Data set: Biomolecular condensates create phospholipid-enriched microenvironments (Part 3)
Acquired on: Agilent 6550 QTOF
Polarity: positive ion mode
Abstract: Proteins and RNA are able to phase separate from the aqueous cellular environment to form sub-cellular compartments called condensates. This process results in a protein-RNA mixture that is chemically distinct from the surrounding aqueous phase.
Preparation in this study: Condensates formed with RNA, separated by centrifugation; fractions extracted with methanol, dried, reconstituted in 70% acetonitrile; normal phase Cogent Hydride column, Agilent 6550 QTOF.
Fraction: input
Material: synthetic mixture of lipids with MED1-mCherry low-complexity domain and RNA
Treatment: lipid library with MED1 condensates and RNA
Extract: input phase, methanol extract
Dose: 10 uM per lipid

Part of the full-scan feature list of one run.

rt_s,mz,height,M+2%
31,407.351,1.5e3,-
31,430.316,1.4e3,-
31,412.308,1.4e3,-
31,407.386,1.3e3,-
31,472.400,1.3e3,-
31,371.369,1.2e3,-
31,298.205,1.0e3,-
31,472.433,9.8e2,-
37,279.160,4.5e4,-
37,421.335,3.7e4,-
37,149.060,3.1e4,-
37,209.189,3.1e4,-
37,199.169,3.0e4,-
37,952.172,2.7e4,-
37,368.254,2.6e4,-
37,299.258,2.5e4,-
38,257.176,2.4e4,-
38,323.185,2.4e4,-
40,299.222,2.3e4,-
41,214.086,3.0e4,-
41,280.191,2.8e4,-
41,308.188,2.4e4,-
42,253.264,3.2e4,-
44,236.165,3.3e4,-
44,224.165,3.0e4,-
44,332.057,2.5e4,-
47,641.108,3.2e4,-
51,307.202,4.1e4,-
51,143.082,3.7e4,-
52,196.170,2.8e4,-
52,322.295,2.3e4,-
54,354.286,2.6e4,-
54,308.188,2.1e4,-
55,368.255,3.7e4,-
55,171.138,3.6e4,-
55,239.163,3.5e4,-
56,213.185,4.3e4,-
56,271.191,3.8e4,-
56,370.259,3.3e4,-
57,372.239,2.9e4,-
57,355.285,2.5e4,-
57,342.302,2.0e4,-
58,249.185,3.0e4,-
58,934.640,2.9e4,-
58,369.301,1.9e4,-
59,327.254,2.9e4,-
59,330.265,2.2e4,-
60,313.237,3.5e4,-
60,339.289,2.5e4,-
60,553.274,2.5e4,-
60,706.453,2.4e4,-
60,374.290,2.1e4,-
60,360.275,1.9e4,-
60,419.087,1.7e4,-
61,311.257,4.2e4,-
61,285.207,3.7e4,-
61,323.185,3.0e4,-
61,355.320,2.5e4,-
61,309.171,2.4e4,-
61,344.281,2.1e4,-
61,328.212,1.8e4,-
62,283.226,4.5e4,-
62,325.273,3.5e4,-
62,299.223,3.4e4,-
62,278.181,2.2e4,-
62,424.364,1.9e4,-
62,216.160,1.8e4,-
62,261.242,1.7e4,-
62,273.175,1.7e4,-
62,327.078,1.7e4,-
62,336.327,1.7e4,-
63,297.242,4.7e4,-
63,254.175,4.6e4,-
63,227.164,4.3e4,-
63,267.196,3.2e4,-
63,236.128,2.9e4,-
63,314.271,2.8e4,-
63,468.390,2.2e4,-
63,353.305,2.1e4,-
63,251.199,2.1e4,-
63,197.117,1.9e4,-
63,273.208,1.9e4,-
63,370.333,1.8e4,-
63,287.187,1.8e4,-
63,197.154,1.7e4,-
64,213.149,3.9e4,-
64,195.138,3.5e4,-
64,342.228,3.2e4,-
64,341.270,2.6e4,-
64,301.239,2.2e4,-
64,286.239,2.2e4,-
64,253.180,2.2e4,-
64,300.255,2.2e4,-
64,267.160,2.0e4,-
64,215.128,1.9e4,-
64,289.250,1.9e4,-
64,329.272,1.7e4,-
64,220.145,1.7e4,-
64,239.200,1.7e4,-
64,109.101,1.6e4,-
